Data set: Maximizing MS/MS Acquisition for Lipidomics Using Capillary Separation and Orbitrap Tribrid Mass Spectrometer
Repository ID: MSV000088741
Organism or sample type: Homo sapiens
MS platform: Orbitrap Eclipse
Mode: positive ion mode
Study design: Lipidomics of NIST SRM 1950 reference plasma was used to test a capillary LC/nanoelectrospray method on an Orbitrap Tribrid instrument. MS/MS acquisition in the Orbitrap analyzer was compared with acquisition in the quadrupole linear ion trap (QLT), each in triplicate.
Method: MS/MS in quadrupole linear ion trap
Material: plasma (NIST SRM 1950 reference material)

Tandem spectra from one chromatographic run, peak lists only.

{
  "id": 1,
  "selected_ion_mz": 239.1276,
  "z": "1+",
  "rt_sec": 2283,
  "mz_values": [44.918, 54.936, 56.968, 58.891, 68.989, 71.014, 73.055, 81.031, 83.078, 89.043, 91.110, 94.928, 96.972, 105.052, 109.114, 111.031, 119.043, 121.077, 123.107, 133.009, 134.975, 137.040, 141.019, 146.951, 150.958, 154.934, 161.087, 163.119, 169.105, 175.132, 178.870, 193.156, 197.085, 203.125, 211.119, 221.052],
  "intensity_values": [259, 65, 267, 68, 118, 86, 393, 96, 78, 253, 512, 159, 102, 261, 125, 42, 46, 51, 167, 92, 55, 97, 48, 42, 49, 66, 58, 106, 54, 48, 64, 64, 84, 47, 59, 1000]
}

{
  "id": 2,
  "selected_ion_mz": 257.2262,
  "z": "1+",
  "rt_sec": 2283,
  "mz_values": [54.948, 57.010, 68.936, 71.088, 81.076, 83.036, 85.110, 89.056, 95.014, 107.055, 107.935, 109.126, 113.037, 117.058, 121.937, 130.993, 133.078, 135.997, 142.058, 145.048, 147.151, 149.000, 155.048, 159.056, 161.134, 173.136, 183.041, 187.118, 197.053, 200.941, 201.250, 211.150, 215.003, 229.179, 239.029, 257.223],
  "intensity_values": [116, 403, 137, 166, 115, 62, 107, 90, 161, 53, 168, 128, 68, 54, 50, 64, 110, 72, 81, 64, 73, 56, 67, 90, 80, 98, 151, 95, 74, 136, 129, 64, 78, 94, 81, 1000]
}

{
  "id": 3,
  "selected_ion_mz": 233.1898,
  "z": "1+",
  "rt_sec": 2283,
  "mz_values": [56.898, 69.094, 80.972, 83.006, 93.020, 94.963, 97.130, 105.011, 107.068, 109.134, 111.079, 112.967, 117.076, 119.048, 121.059, 131.001, 133.096, 135.072, 144.915, 148.947, 151.086, 156.881, 158.972, 161.063, 163.034, 173.035, 174.991, 176.895, 177.915, 186.886, 187.193, 191.004, 204.809, 205.173, 215.060, 217.171],
  "intensity_values": [1000, 317, 272, 109, 221, 318, 120, 233, 307, 139, 102, 90, 172, 95, 436, 254, 159, 256, 168, 158, 115, 89, 140, 121, 135, 309, 236, 279, 310, 143, 185, 454, 89, 118, 387, 99]
}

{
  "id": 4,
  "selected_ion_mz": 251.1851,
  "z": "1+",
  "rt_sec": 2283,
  "mz_values": [57.052, 58.976, 59.910, 81.004, 98.935, 101.106, 103.105, 107.098, 109.040, 120.006, 120.941, 123.124, 123.911, 126.999, 134.923, 148.868, 149.197, 149.920, 150.984, 152.029, 153.001, 162.994, 166.976, 169.821, 174.830, 192.075, 196.037, 206.213, 206.959, 209.963, 218.780, 223.938, 224.281, 234.086, 235.246, 237.238],
  "intensity_values": [533, 736, 190, 90, 219, 156, 59, 80, 70, 165, 97, 80, 60, 89, 110, 62, 145, 162, 73, 120, 61, 103, 62, 63, 72, 63, 533, 124, 64, 90, 65, 193, 80, 772, 1000, 75]
}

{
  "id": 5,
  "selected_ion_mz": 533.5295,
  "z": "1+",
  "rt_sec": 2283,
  "mz_values": [69.019, 71.045, 81.091, 83.061, 85.113, 93.052, 97.086, 109.148, 111.116, 121.103, 135.079, 135.953, 137.176, 148.992, 150.197, 154.140, 167.003, 181.047, 193.051, 203.095, 219.189, 221.045, 225.216, 237.181, 239.230, 239.973, 256.196, 283.165, 295.172, 299.178, 299.904, 354.788, 408.938, 449.403, 498.419, 516.498],
  "intensity_values": [211, 304, 274, 592, 222, 249, 1000, 297, 239, 161, 330, 220, 288, 854, 161, 287, 358, 273, 232, 244, 306, 316, 229, 329, 307, 352, 187, 215, 188, 180, 346, 196, 239, 460, 384, 395]
}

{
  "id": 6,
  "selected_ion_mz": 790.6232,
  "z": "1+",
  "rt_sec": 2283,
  "mz_values": [81.115, 86.024, 87.089, 95.094, 97.039, 103.994, 109.143, 120.975, 133.048, 135.131, 184.105, 185.044, 186.086, 187.195, 261.232, 313.279, 491.336, 493.339, 495.467, 496.152, 508.571, 517.348, 517.726, 519.393, 521.490, 533.559, 545.549, 547.490, 549.406, 573.504, 575.556, 577.391, 607.458, 649.423, 731.407, 772.785],
  "intensity_values": [16, 35, 21, 30, 22, 13, 19, 22, 13, 13, 1000, 247, 171, 26, 12, 17, 20, 57, 41, 12, 18, 57, 21, 30, 36, 12, 42, 26, 32, 22, 83, 22, 24, 13, 38, 23]
}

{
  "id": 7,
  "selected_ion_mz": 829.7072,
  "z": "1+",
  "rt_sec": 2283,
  "mz_values": [81.103, 86.029, 95.096, 135.175, 146.957, 151.024, 184.053, 185.061, 203.206, 218.917, 283.997, 285.072, 297.060, 298.068, 299.106, 300.114, 301.075, 340.049, 355.273, 415.259, 417.262, 430.309, 534.315, 549.383, 550.416, 551.438, 552.348, 560.409, 563.427, 564.420, 565.311, 567.577, 647.646, 648.533, 772.463, 813.938],
  "intensity_values": [87, 142, 78, 53, 56, 135, 488, 100, 52, 49, 49, 64, 57, 78, 886, 1000, 213, 61, 49, 90, 63, 68, 63, 52, 85, 319, 325, 47, 91, 456, 259, 54, 98, 635, 53, 82]
}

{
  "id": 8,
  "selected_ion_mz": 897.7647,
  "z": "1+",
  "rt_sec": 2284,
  "mz_values": [79.040, 81.053, 82.019, 83.083, 91.026, 93.053, 95.090, 95.974, 104.989, 108.988, 119.160, 121.134, 122.113, 123.044, 135.076, 135.950, 147.020, 149.013, 161.078, 164.206, 175.073, 187.237, 261.021, 263.248, 335.272, 569.300, 597.800, 598.554, 599.541, 600.486, 600.790, 601.440, 602.522, 621.863, 633.476, 812.764],
  "intensity_values": [90, 298, 156, 82, 55, 91, 187, 84, 67, 154, 63, 92, 72, 87, 47, 70, 74, 90, 78, 79, 50, 68, 66, 112, 43, 51, 81, 313, 1000, 615, 240, 504, 335, 52, 56, 78]
}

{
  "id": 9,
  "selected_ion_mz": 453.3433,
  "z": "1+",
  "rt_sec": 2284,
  "mz_values": [57.035, 68.970, 70.981, 81.018, 84.980, 97.070, 100.138, 111.147, 133.145, 134.939, 139.084, 148.939, 161.162, 173.002, 181.969, 209.204, 210.240, 210.796, 226.118, 228.213, 238.971, 260.129, 309.168, 336.250, 341.069, 355.875, 357.910, 369.026, 380.840, 385.445, 407.056, 411.298, 417.450, 425.495, 435.220, 435.991],
  "intensity_values": [139, 100, 155, 47, 138, 58, 68, 111, 140, 97, 51, 132, 53, 48, 45, 217, 418, 70, 154, 43, 47, 66, 74, 290, 61, 54, 62, 72, 121, 56, 69, 43, 136, 48, 1000, 71]
}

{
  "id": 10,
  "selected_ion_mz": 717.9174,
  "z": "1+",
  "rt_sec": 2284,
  "mz_values": [183.981, 356.666, 358.826, 384.713, 385.816, 386.863, 399.802, 400.749, 401.727, 402.876, 426.701, 428.781, 442.885, 443.677, 470.920, 479.932, 484.887, 485.934, 495.802, 498.873, 511.954, 512.961, 516.740, 517.787, 521.772, 523.963, 524.452, 544.978, 551.874, 565.857, 566.904, 580.963, 593.708, 608.113, 657.868, 700.832],
  "intensity_values": [476, 147, 172, 247, 185, 513, 115, 170, 219, 183, 136, 1000, 305, 573, 657, 158, 229, 400, 259, 228, 116, 809, 479, 157, 151, 274, 115, 185, 147, 245, 152, 936, 172, 483, 128, 145]
}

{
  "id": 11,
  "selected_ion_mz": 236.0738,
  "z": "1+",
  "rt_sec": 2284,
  "mz_values": [55.942, 56.969, 57.988, 58.922, 70.986, 74.055, 77.052, 81.073, 83.904, 95.030, 102.107, 104.079, 105.060, 107.092, 113.082, 119.018, 121.054, 122.131, 124.127, 133.026, 134.916, 137.034, 140.998, 148.075, 152.098, 159.032, 161.951, 171.072, 176.056, 177.040, 178.986, 180.148, 218.243, 218.982, 220.115, 221.260],
  "intensity_values": [151, 544, 156, 34, 38, 28, 48, 45, 27, 328, 137, 221, 123, 61, 35, 39, 50, 36, 58, 185, 40, 33, 520, 58, 33, 27, 26, 37, 47, 49, 117, 567, 67, 1000, 63, 51]
}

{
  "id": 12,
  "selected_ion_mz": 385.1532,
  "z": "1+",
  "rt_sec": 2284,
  "mz_values": [73.066, 74.097, 91.941, 92.970, 98.978, 149.063, 150.098, 150.911, 161.877, 167.011, 168.103, 169.123, 220.982, 222.064, 223.087, 225.042, 226.028, 227.051, 229.117, 239.011, 240.247, 241.021, 244.897, 246.018, 264.031, 282.875, 294.937, 297.075, 297.955, 298.901, 299.300, 301.064, 315.190, 331.189, 358.703, 369.375],
  "intensity_values": [353, 49, 50, 69, 84, 277, 61, 184, 90, 221, 67, 128, 268, 80, 256, 611, 388, 1000, 168, 295, 134, 433, 61, 161, 78, 53, 58, 240, 48, 120, 122, 300, 50, 52, 490, 78]
}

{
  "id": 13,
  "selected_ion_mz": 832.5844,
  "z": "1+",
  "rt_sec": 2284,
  "mz_values": [73.028, 146.924, 149.093, 166.943, 184.030, 185.031, 221.143, 225.169, 239.106, 251.057, 268.712, 286.063, 299.050, 300.128, 301.225, 341.324, 354.956, 355.430, 355.758, 358.785, 359.202, 414.909, 429.300, 488.961, 535.719, 547.288, 551.180, 552.466, 563.427, 564.487, 565.585, 627.607, 649.601, 773.561, 774.108, 814.656],
  "intensity_values": [14, 136, 16, 25, 458, 17, 27, 28, 39, 13, 16, 18, 139, 35, 38, 41, 82, 17, 17, 12, 21, 14, 15, 22, 15, 16, 22, 32, 13, 33, 22, 102, 1000, 261, 22, 22]
}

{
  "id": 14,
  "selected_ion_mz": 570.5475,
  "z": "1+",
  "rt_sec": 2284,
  "mz_values": [66.949, 69.101, 73.013, 74.089, 81.078, 83.111, 84.046, 85.059, 88.023, 95.063, 97.125, 109.947, 111.113, 113.077, 115.066, 123.083, 125.103, 131.124, 133.054, 135.017, 138.138, 163.039, 177.106, 207.227, 225.190, 237.149, 254.253, 272.237, 281.317, 371.213, 385.123, 422.659, 485.237, 496.447, 514.138, 552.532],
  "intensity_values": [407, 319, 171, 83, 683, 501, 87, 462, 162, 936, 328, 128, 199, 94, 137, 335, 124, 87, 249, 306, 64, 72, 92, 141, 755, 71, 399, 1000, 62, 77, 65, 67, 84, 84, 99, 97]
}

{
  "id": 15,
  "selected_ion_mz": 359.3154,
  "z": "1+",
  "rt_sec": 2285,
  "mz_values": [57.070, 69.000, 70.961, 73.070, 81.058, 83.088, 85.099, 90.954, 97.078, 99.056, 100.120, 107.129, 109.037, 123.057, 133.076, 135.131, 137.073, 177.101, 225.202, 225.914, 226.255, 237.911, 245.069, 259.052, 269.096, 270.062, 285.071, 289.197, 299.083, 341.281],
  "intensity_values": [52, 11, 25, 24, 49, 21, 31, 15, 10, 1000, 367, 11, 30, 20, 22, 10, 20, 27, 13, 11, 16, 19, 14, 15, 40, 161, 11, 10, 14, 28]
}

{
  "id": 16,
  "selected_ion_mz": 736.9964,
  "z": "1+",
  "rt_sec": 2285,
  "mz_values": [67.094, 101.992, 154.990, 250.035, 359.300, 399.062, 399.766, 412.910, 440.782, 441.779, 468.745, 469.068, 484.116, 495.715, 510.493, 510.804, 511.111, 513.949, 514.750, 515.231, 525.961, 537.991, 538.826, 542.985, 552.841, 553.870, 558.032, 575.725, 604.740, 610.815, 616.932, 619.819, 620.630, 625.773, 658.859, 699.317],
  "intensity_values": [86, 126, 114, 120, 100, 137, 137, 116, 118, 110, 186, 422, 105, 125, 134, 446, 142, 166, 275, 192, 86, 148, 143, 158, 358, 97, 100, 99, 86, 99, 226, 706, 115, 126, 1000, 101]
}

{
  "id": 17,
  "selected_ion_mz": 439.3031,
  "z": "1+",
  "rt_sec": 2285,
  "mz_values": [56.988, 71.004, 73.937, 81.001, 85.081, 95.076, 96.985, 100.010, 102.090, 109.133, 110.984, 118.955, 120.994, 123.087, 133.003, 135.073, 171.185, 189.130, 201.162, 225.039, 233.197, 243.279, 308.963, 325.914, 327.096, 327.674, 355.238, 366.912, 374.215, 379.325, 379.790, 381.165, 383.150, 394.280, 421.029, 421.343],
  "intensity_values": [102, 31, 13, 16, 24, 61, 26, 13, 54, 35, 13, 14, 33, 17, 13, 15, 15, 23, 13, 16, 16, 21, 14, 13, 901, 54, 15, 14, 12, 160, 22, 13, 1000, 16, 24, 14]
}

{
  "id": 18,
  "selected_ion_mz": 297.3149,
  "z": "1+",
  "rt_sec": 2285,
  "mz_values": [54.978, 56.913, 68.911, 71.034, 72.945, 75.037, 81.106, 82.991, 85.058, 87.000, 90.947, 92.947, 95.013, 99.079, 106.928, 109.071, 111.058, 121.060, 123.070, 125.035, 133.114, 135.020, 136.971, 139.078, 149.144, 163.159, 199.197, 225.097, 226.012, 227.021, 228.949, 231.058, 279.268, 280.859, 281.237, 283.079],
  "intensity_values": [339, 254, 104, 114, 245, 73, 156, 86, 54, 42, 170, 52, 51, 41, 41, 68, 84, 64, 42, 40, 97, 46, 40, 48, 59, 38, 57, 300, 128, 1000, 170, 32, 84, 61, 42, 141]
}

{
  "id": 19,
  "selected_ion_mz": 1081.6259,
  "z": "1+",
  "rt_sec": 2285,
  "mz_values": [84.871, 104.049, 183.940, 306.793, 314.295, 314.680, 326.880, 362.877, 395.262, 403.169, 423.132, 435.134, 436.244, 453.011, 453.430, 454.841, 455.172, 470.376, 472.904, 473.246, 491.140, 524.252, 553.315, 649.355, 656.014, 658.033, 661.551, 663.047, 699.456, 703.506, 742.913, 768.422, 822.360, 994.131, 1027.953, 1063.651],
  "intensity_values": [58, 23, 24, 21, 1000, 42, 37, 28, 48, 93, 72, 99, 26, 148, 27, 90, 65, 25, 342, 292, 386, 37, 24, 27, 28, 25, 30, 25, 46, 29, 26, 190, 27, 31, 23, 33]
}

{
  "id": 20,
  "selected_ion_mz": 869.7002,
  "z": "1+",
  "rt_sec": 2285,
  "mz_values": [79.062, 80.987, 82.962, 90.994, 93.030, 97.129, 107.031, 109.129, 119.052, 121.116, 123.088, 133.019, 135.136, 137.026, 147.020, 149.093, 161.091, 163.137, 173.143, 243.234, 261.222, 263.214, 311.240, 312.205, 337.260, 338.297, 571.550, 572.346, 572.707, 573.523, 574.529, 597.503, 598.517, 599.558, 600.572, 841.715],
  "intensity_values": [87, 307, 75, 79, 194, 70, 139, 140, 68, 189, 156, 105, 172, 70, 85, 151, 101, 148, 71, 79, 156, 111, 115, 128, 202, 120, 506, 342, 480, 524, 1000, 277, 772, 178, 197, 62]
}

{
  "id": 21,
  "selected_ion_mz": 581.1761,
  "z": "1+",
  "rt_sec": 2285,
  "mz_values": [80.889, 111.014, 123.040, 197.025, 204.103, 215.111, 286.010, 323.713, 336.828, 337.176, 339.262, 353.856, 369.820, 381.703, 382.327, 396.926, 409.796, 411.190, 411.780, 412.168, 421.724, 423.463, 423.968, 465.837, 470.336, 481.151, 483.264, 483.907, 507.620, 507.969, 511.363, 522.948, 525.970, 526.532, 539.759, 564.541],
  "intensity_values": [112, 140, 84, 231, 72, 72, 173, 138, 73, 169, 133, 271, 109, 1000, 134, 420, 86, 327, 132, 532, 108, 320, 812, 932, 89, 123, 114, 145, 83, 640, 159, 161, 286, 75, 291, 127]
}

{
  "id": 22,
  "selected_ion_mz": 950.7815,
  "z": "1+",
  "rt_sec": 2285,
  "mz_values": [80.999, 83.104, 86.055, 88.024, 97.064, 112.931, 146.885, 166.144, 171.156, 237.280, 291.301, 298.882, 312.084, 446.370, 460.194, 507.439, 511.901, 553.167, 563.679, 597.534, 599.331, 639.673, 647.934, 655.538, 725.509, 767.740, 779.702, 780.627, 783.900, 815.503, 836.702, 853.620, 872.412, 925.326, 932.330, 932.860],
  "intensity_values": [412, 381, 415, 1000, 407, 322, 659, 300, 661, 268, 496, 384, 289, 416, 476, 262, 483, 761, 331, 971, 734, 313, 262, 426, 407, 458, 261, 916, 269, 269, 342, 275, 492, 279, 664, 316]
}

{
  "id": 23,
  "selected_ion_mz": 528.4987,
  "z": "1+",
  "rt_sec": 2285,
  "mz_values": [60.071, 71.092, 83.012, 85.121, 86.114, 95.080, 103.093, 104.110, 105.086, 133.113, 184.065, 258.081, 259.298, 284.935, 346.362, 403.944, 452.354, 473.164, 493.421, 511.417],
  "intensity_values": [32, 23, 11, 13, 83, 11, 70, 915, 14, 12, 1000, 36, 12, 11, 22, 16, 17, 17, 11, 155]
}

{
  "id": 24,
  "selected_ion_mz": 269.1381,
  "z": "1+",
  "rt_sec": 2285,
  "mz_values": [40.937, 54.891, 55.936, 57.075, 57.984, 69.070, 69.987, 71.071, 78.988, 82.978, 84.120, 85.053, 87.965, 95.078, 98.936, 100.110, 109.057, 125.097, 135.052, 138.001, 153.874, 154.850, 158.085, 168.024, 169.109, 170.192, 174.093, 188.076, 195.997, 210.112, 214.225, 216.090, 227.998, 252.027, 252.849, 253.235],
  "intensity_values": [68, 542, 105, 822, 109, 186, 84, 339, 65, 250, 118, 223, 176, 148, 1000, 854, 79, 98, 81, 91, 130, 62, 507, 113, 60, 128, 72, 63, 58, 121, 83, 90, 128, 109, 62, 91]
}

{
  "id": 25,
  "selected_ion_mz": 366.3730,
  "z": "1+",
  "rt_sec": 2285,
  "mz_values": [56.957, 59.016, 68.935, 71.104, 81.011, 82.950, 85.038, 88.088, 99.034, 101.104, 109.096, 111.152, 113.987, 121.039, 135.106, 142.147, 145.148, 149.089, 156.968, 163.111, 191.029, 202.188, 233.047, 261.284, 264.104, 268.167, 279.008, 289.046, 306.148, 323.979, 331.390, 348.191, 349.409, 351.117, 352.780, 356.713],
  "intensity_values": [1000, 434, 290, 104, 200, 235, 253, 285, 281, 545, 158, 176, 184, 171, 157, 97, 121, 190, 270, 127, 159, 116, 117, 100, 99, 160, 110, 111, 102, 109, 526, 224, 413, 118, 119, 417]
}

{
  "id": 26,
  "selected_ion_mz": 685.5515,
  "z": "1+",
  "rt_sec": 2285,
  "mz_values": [73.030, 81.084, 85.029, 97.123, 135.123, 155.066, 183.041, 184.101, 225.106, 239.156, 239.825, 264.207, 272.074, 285.153, 285.881, 341.083, 354.910, 355.913, 356.328, 358.961, 360.071, 384.310, 412.464, 419.852, 429.071, 430.020, 439.860, 449.665, 453.376, 468.552, 554.418, 565.532, 570.571, 611.221, 621.904, 626.180],
  "intensity_values": [33, 22, 29, 44, 38, 56, 23, 54, 100, 55, 37, 39, 24, 70, 31, 29, 46, 76, 57, 125, 66, 23, 48, 26, 65, 76, 38, 29, 39, 59, 31, 34, 1000, 34, 29, 34]
}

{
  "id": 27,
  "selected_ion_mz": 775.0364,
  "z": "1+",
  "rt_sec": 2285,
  "mz_values": [183.863, 184.202, 239.009, 314.360, 355.881, 383.972, 397.733, 398.686, 424.746, 425.772, 426.177, 440.806, 467.490, 467.928, 482.927, 483.958, 494.749, 508.984, 509.910, 512.760, 513.864, 524.954, 525.864, 536.919, 541.010, 541.901, 551.969, 562.960, 563.895, 577.156, 577.914, 591.033, 605.001, 609.851, 714.855, 715.226],
  "intensity_values": [133, 115, 110, 1000, 172, 292, 83, 132, 122, 366, 135, 249, 105, 476, 307, 90, 83, 114, 969, 104, 388, 123, 232, 94, 136, 556, 268, 96, 194, 80, 491, 241, 459, 81, 299, 341]
}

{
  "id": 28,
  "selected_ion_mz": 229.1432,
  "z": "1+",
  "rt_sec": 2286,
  "mz_values": [54.916, 55.921, 57.009, 69.037, 70.073, 73.014, 81.098, 83.043, 87.984, 95.033, 97.089, 100.035, 101.101, 105.028, 108.031, 114.131, 115.116, 123.117, 142.040, 145.061, 150.940, 159.115, 173.102, 211.093],
  "intensity_values": [49, 13, 24, 115, 14, 22, 12, 19, 59, 30, 22, 1000, 11, 17, 41, 124, 74, 14, 33, 13, 21, 15, 11, 13]
}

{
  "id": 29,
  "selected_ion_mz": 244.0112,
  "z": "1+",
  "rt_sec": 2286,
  "mz_values": [54.940, 56.908, 57.955, 68.940, 72.891, 81.032, 83.002, 84.065, 84.947, 87.108, 92.945, 97.068, 111.019, 112.059, 114.032, 121.069, 125.050, 126.926, 129.966, 132.107, 134.153, 135.050, 141.040, 141.878, 155.105, 156.105, 159.915, 170.195, 180.132, 185.817, 188.070, 198.080, 214.019, 216.035, 225.997, 227.252],
  "intensity_values": [854, 26, 19, 22, 220, 17, 1000, 21, 38, 15, 13, 16, 16, 42, 36, 18, 11, 20, 32, 14, 11, 11, 19, 20, 28, 11, 157, 20, 35, 17, 23, 19, 27, 107, 28, 11]
}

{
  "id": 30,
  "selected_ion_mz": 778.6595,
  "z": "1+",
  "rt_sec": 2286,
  "mz_values": [109.071, 121.100, 142.094, 146.915, 183.973, 226.995, 239.058, 243.104, 252.926, 255.024, 258.902, 271.097, 429.650, 443.928, 479.362, 481.420, 491.355, 505.312, 507.402, 517.864, 520.058, 533.491, 535.538, 547.539, 561.325, 561.746, 563.411, 577.601, 589.436, 595.537, 654.676, 655.249, 718.975, 719.555, 743.609, 761.515],
  "intensity_values": [91, 70, 94, 235, 314, 167, 259, 153, 142, 262, 82, 1000, 102, 95, 315, 134, 422, 65, 383, 63, 109, 74, 134, 97, 65, 68, 81, 151, 67, 307, 206, 73, 104, 152, 143, 68]
}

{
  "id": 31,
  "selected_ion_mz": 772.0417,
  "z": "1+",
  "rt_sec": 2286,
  "mz_values": [73.067, 82.896, 90.927, 149.106, 166.954, 183.975, 220.994, 223.172, 225.150, 227.052, 239.027, 268.244, 281.053, 295.163, 299.076, 313.018, 341.056, 355.168, 369.074, 422.910, 440.817, 464.701, 465.138, 468.801, 481.090, 506.965, 510.967, 533.907, 538.804, 539.631, 540.276, 548.840, 575.173, 601.863, 648.734, 712.208],
  "intensity_values": [117, 42, 39, 254, 181, 382, 715, 61, 587, 118, 1000, 41, 130, 469, 465, 64, 50, 91, 377, 109, 50, 74, 59, 53, 39, 86, 41, 59, 62, 49, 50, 44, 56, 107, 61, 88]
}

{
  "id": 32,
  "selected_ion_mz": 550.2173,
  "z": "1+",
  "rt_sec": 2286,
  "mz_values": [149.061, 149.985, 167.037, 221.090, 222.101, 223.050, 223.959, 224.975, 226.060, 226.894, 227.242, 228.130, 238.966, 240.103, 240.949, 241.280, 241.861, 295.141, 296.093, 297.126, 298.069, 299.890, 300.844, 356.069, 356.816, 370.306, 371.150, 372.004, 383.440, 383.859, 384.735, 425.862, 426.885, 468.915, 497.318, 510.878],
  "intensity_values": [28, 22, 39, 69, 62, 50, 43, 29, 37, 33, 24, 20, 78, 84, 40, 47, 18, 22, 36, 33, 31, 51, 41, 39, 340, 23, 35, 55, 34, 40, 1000, 35, 568, 337, 53, 163]
}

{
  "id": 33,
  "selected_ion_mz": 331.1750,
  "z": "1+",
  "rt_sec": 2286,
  "mz_values": [54.930, 57.064, 71.036, 73.041, 83.006, 85.001, 91.072, 95.106, 97.096, 99.053, 108.101, 109.013, 111.108, 117.157, 123.153, 145.091, 149.056, 150.010, 169.981, 171.122, 175.090, 177.086, 186.995, 191.153, 195.192, 197.093, 200.908, 203.025, 228.869, 229.253, 257.206, 261.256, 270.896, 271.288, 275.257, 313.145],
  "intensity_values": [63, 160, 50, 49, 31, 53, 92, 93, 66, 1000, 132, 56, 41, 42, 45, 68, 122, 47, 38, 41, 37, 82, 31, 33, 49, 31, 36, 44, 156, 42, 55, 35, 159, 58, 61, 52]
}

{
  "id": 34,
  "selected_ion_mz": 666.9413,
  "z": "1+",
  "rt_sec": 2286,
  "mz_values": [96.983, 110.963, 149.086, 221.278, 223.167, 251.224, 314.372, 340.981, 359.165, 369.349, 388.354, 388.906, 403.771, 416.967, 430.514, 431.466, 431.953, 440.727, 456.497, 458.661, 473.811, 476.517, 499.947, 500.879, 501.339, 514.863, 515.949, 535.896, 541.282, 542.990, 580.914, 582.987, 593.489, 624.775, 625.155, 648.647],
  "intensity_values": [176, 118, 109, 188, 165, 163, 158, 123, 165, 333, 125, 120, 137, 176, 127, 390, 211, 150, 145, 377, 241, 118, 244, 514, 260, 149, 1000, 117, 124, 827, 131, 120, 185, 708, 365, 147]
}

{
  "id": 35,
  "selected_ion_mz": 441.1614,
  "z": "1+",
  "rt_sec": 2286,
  "mz_values": [58.898, 59.953, 67.024, 71.003, 74.031, 80.969, 83.068, 88.039, 99.083, 100.013, 127.006, 145.118, 158.913, 181.997, 184.145, 184.787, 220.233, 315.902, 340.180, 343.361, 352.873, 353.337, 355.949, 357.110, 357.834, 371.675, 372.334, 382.096, 382.435, 386.251, 399.468, 399.842, 400.194, 423.981, 424.296, 425.117],
  "intensity_values": [218, 49, 49, 89, 73, 75, 59, 57, 1000, 251, 80, 101, 95, 74, 73, 72, 48, 64, 51, 52, 281, 94, 134, 96, 443, 719, 73, 106, 70, 57, 66, 110, 74, 53, 85, 54]
}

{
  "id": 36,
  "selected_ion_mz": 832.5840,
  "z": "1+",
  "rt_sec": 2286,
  "mz_values": [78.993, 86.120, 97.011, 104.110, 109.079, 135.089, 146.905, 184.080, 185.008, 239.189, 281.933, 283.191, 285.184, 286.081, 298.914, 311.073, 355.074, 356.292, 359.063, 416.040, 490.172, 510.050, 549.340, 572.645, 592.754, 628.597, 649.531, 650.547, 652.898, 697.447, 716.716, 721.423, 771.437, 773.333, 774.665, 775.649],
  "intensity_values": [25, 177, 24, 23, 21, 24, 195, 550, 59, 25, 28, 22, 30, 20, 26, 29, 91, 27, 23, 28, 20, 18, 20, 19, 20, 82, 58, 1000, 19, 22, 41, 26, 19, 23, 444, 56]
}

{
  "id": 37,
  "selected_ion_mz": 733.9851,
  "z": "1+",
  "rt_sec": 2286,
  "mz_values": [121.045, 183.963, 185.061, 384.946, 396.209, 398.768, 424.951, 426.683, 437.685, 441.850, 453.417, 467.857, 468.318, 468.861, 472.915, 482.480, 483.731, 485.156, 504.507, 508.678, 510.790, 514.840, 521.995, 523.170, 542.989, 543.833, 563.894, 564.369, 564.957, 578.833, 582.556, 591.910, 605.852, 610.915, 650.004, 715.767],
  "intensity_values": [202, 1000, 134, 122, 85, 89, 79, 659, 181, 268, 95, 114, 122, 316, 222, 85, 92, 148, 88, 112, 435, 421, 95, 106, 245, 83, 125, 79, 85, 116, 96, 126, 106, 95, 125, 92]
}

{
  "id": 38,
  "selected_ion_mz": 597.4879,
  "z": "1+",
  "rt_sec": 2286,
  "mz_values": [66.993, 69.079, 78.951, 81.066, 83.059, 91.059, 93.078, 95.119, 97.116, 99.039, 105.063, 107.137, 109.143, 119.136, 121.090, 123.162, 131.023, 133.110, 135.134, 137.117, 145.020, 147.051, 149.098, 159.026, 161.127, 163.171, 173.077, 175.121, 177.226, 187.183, 243.189, 245.289, 261.219, 263.200, 317.211, 337.230],
  "intensity_values": [597, 264, 293, 863, 261, 117, 628, 1000, 193, 71, 197, 407, 488, 302, 605, 257, 128, 274, 491, 178, 112, 286, 249, 113, 227, 169, 87, 177, 69, 70, 98, 151, 279, 341, 126, 204]
}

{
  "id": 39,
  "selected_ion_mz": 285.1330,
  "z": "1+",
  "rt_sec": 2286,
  "mz_values": [54.918, 57.005, 62.903, 68.952, 71.048, 81.021, 83.079, 85.068, 87.982, 95.090, 97.078, 99.058, 102.999, 109.131, 119.150, 121.050, 125.009, 140.979, 142.119, 143.111, 144.061, 149.103, 156.936, 160.128, 160.908, 183.005, 185.217, 213.123, 216.040, 223.064, 242.983, 266.832, 267.146, 268.796, 269.148, 270.818],
  "intensity_values": [248, 485, 333, 233, 243, 148, 154, 194, 706, 173, 204, 1000, 132, 214, 116, 137, 145, 119, 990, 987, 878, 179, 133, 113, 167, 105, 104, 115, 126, 131, 146, 129, 110, 502, 542, 199]
}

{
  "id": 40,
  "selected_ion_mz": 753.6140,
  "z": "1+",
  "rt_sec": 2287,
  "mz_values": [86.007, 87.106, 124.987, 184.052, 184.996, 186.019, 382.729, 398.919, 482.798, 509.046, 550.997, 570.517],
  "intensity_values": [50, 16, 16, 1000, 301, 147, 16, 11, 10, 11, 27, 73]
}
